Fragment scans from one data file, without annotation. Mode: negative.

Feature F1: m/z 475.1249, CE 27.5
475.126 26
337.092 5
311.077 26
297.061 18
281.067 8
193.050 7
177.055 8
175.039 11
167.034 12
163.039 52
160.016 9
153.018 14
137.060 5
137.024 15
134.036 8
123.044 7
119.049 100
109.028 8
101.023 5
85.028 4
71.013 9
59.013 28

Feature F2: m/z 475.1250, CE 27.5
475.124 9
209.045 6
191.034 17
168.038 5
167.034 100
145.029 5
125.023 7
123.044 35
81.033 5
71.013 3
59.013 9

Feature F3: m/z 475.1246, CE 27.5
475.124 8
209.045 6
191.055 3
191.034 18
168.037 4
167.034 100
145.029 3
125.023 6
123.044 36
81.033 5
59.013 5

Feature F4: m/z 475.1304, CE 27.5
412.899 6
347.812 6
266.275 6
161.024 8
133.050 100
133.013 48
115.002 27
89.023 10
87.008 10
85.028 6
72.992 7
71.013 28
59.012 14
57.033 7

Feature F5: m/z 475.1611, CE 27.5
475.161 62
415.234 4
210.040 4
193.050 5
175.039 23
166.050 6
163.039 13
160.016 22
146.032 5
145.029 100
134.036 7
132.021 5
119.049 10
117.034 30
113.023 3
101.023 6
89.023 5
85.028 4
71.013 8
59.013 26

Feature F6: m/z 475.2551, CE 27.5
415.234 17
207.102 4
179.055 4
163.112 4
161.045 12
145.029 4
125.023 4
119.034 6
113.023 9
101.023 19
89.023 14
87.008 3
85.028 9
73.028 14
71.013 25
61.987 4
59.013 100

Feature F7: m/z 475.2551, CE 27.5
415.233 19
191.055 12
161.045 10
119.034 6
113.023 11
101.023 16
99.044 7
99.007 4
89.023 11
87.044 5
85.028 12
83.013 3
73.028 7
71.013 25
61.987 4
59.013 100
57.033 8

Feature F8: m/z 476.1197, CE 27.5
175.039 5
160.016 6
139.022 3
138.019 100
108.021 9
59.013 3

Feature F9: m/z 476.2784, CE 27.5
476.278 57
171.006 20
152.995 18
96.968 8
78.958 100

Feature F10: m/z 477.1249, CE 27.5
477.125 100
459.114 2
315.108 3
169.013 4
168.006 51
167.034 2
151.003 3
149.995 21
126.027 2
125.023 47
124.016 13
123.008 4
118.980 2
97.028 2
69.033 2

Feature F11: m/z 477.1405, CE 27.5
477.140 31
338.096 9
337.093 80
193.050 21
183.101 5
179.034 5
175.039 90
161.023 8
160.016 75
153.055 100
139.039 88
134.037 15
132.021 20
124.016 54
123.044 76
113.023 9
101.023 13
89.023 6
85.028 7
71.013 15
61.987 9
59.013 41

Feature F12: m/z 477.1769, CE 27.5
175.039 4
160.016 4
154.058 5
153.055 100
123.044 70
59.013 5

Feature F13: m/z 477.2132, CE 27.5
477.213 40
163.039 11
146.032 5
145.029 100
119.049 8
117.034 29
59.013 4

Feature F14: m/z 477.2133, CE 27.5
477.213 47
163.039 8
146.032 6
145.029 100
119.049 8
117.034 30
71.013 5
61.987 7
59.013 17

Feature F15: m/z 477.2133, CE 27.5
477.213 50
163.039 8
146.032 5
145.029 100
119.049 8
117.034 29
85.028 4
73.028 8
71.013 5
61.987 7
59.013 20

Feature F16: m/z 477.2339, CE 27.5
477.234 96
417.250 19
315.181 33
314.044 7
289.072 19
179.035 8
161.045 43
159.029 7
145.029 16
119.034 10
113.023 36
101.023 75
99.008 11
95.013 7
89.023 24
85.028 41
83.013 14
73.028 30
71.013 85
61.987 10
59.013 100
57.033 7

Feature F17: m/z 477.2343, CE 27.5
179.055 30
161.045 8
143.034 5
131.034 4
119.034 24
113.023 17
101.023 20
89.023 62
85.028 5
75.007 8
71.013 35
59.013 100

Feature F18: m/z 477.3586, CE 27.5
477.359 100
418.341 3
417.337 27
416.361 5
415.358 25
373.345 5
97.065 2
59.013 35

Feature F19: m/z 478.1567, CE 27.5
316.022 9
61.987 100
59.013 3

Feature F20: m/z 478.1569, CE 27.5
435.130 12
311.078 5
167.034 4
123.044 4
122.036 7
61.987 100

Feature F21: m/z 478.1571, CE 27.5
89.023 3
71.013 4
61.987 100
59.013 6

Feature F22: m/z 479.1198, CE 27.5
479.119 69
167.034 11
153.019 17
152.011 53
123.044 5
109.029 14
108.021 100
71.013 3
59.013 4

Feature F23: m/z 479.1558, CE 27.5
479.155 80
341.087 9
316.022 12
297.061 12
239.056 16
179.034 24
167.034 100
166.063 9
153.055 9
153.018 22
151.039 10
137.060 15
137.023 83
136.016 9
123.044 42
109.028 22
101.023 13
93.033 44
89.023 9
85.028 9
71.013 20
59.013 26

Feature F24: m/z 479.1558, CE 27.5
154.058 5
153.055 100
124.048 4
123.044 89

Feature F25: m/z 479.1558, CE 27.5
479.155 80
341.087 9
316.022 12
297.061 12
239.056 16
179.034 24
167.034 100
166.063 9
153.055 9
153.018 22
151.039 10
137.060 15
137.023 83
136.016 9
123.044 42
109.028 22
101.023 13
93.033 44
89.023 9
85.028 9
71.013 20
59.013 26

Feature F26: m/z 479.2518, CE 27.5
479.250 100
461.239 4
420.231 3
419.229 27
417.250 5
257.176 29
255.196 11
239.165 10
160.016 3
153.055 16
137.023 8
123.044 13
119.034 4
113.023 6
109.028 3
101.023 13
93.033 5
89.023 11
85.028 5
71.013 22
61.987 5
59.013 29

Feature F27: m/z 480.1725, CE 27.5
153.019 5
113.023 5
101.023 9
89.023 4
85.028 5
73.028 4
71.013 13
61.987 100
59.013 27

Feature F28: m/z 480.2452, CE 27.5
153.055 87
123.044 53
61.987 100

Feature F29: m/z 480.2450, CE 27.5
93.033 3
61.987 100
59.013 4

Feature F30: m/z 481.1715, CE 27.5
481.171 100
183.102 3
154.058 4
153.055 82
153.019 20
152.011 73
139.112 2
124.047 3
123.044 69
123.008 2
113.023 3
109.028 49
108.021 77
101.023 4
95.013 4
85.028 6
73.028 3
71.013 8
61.987 3
59.013 5

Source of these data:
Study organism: Cinnamomum camphora
MS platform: Q Exactive
Dataset: Reference metabolome of Cinnamomum camphora, several tissues, redundant spectra removed
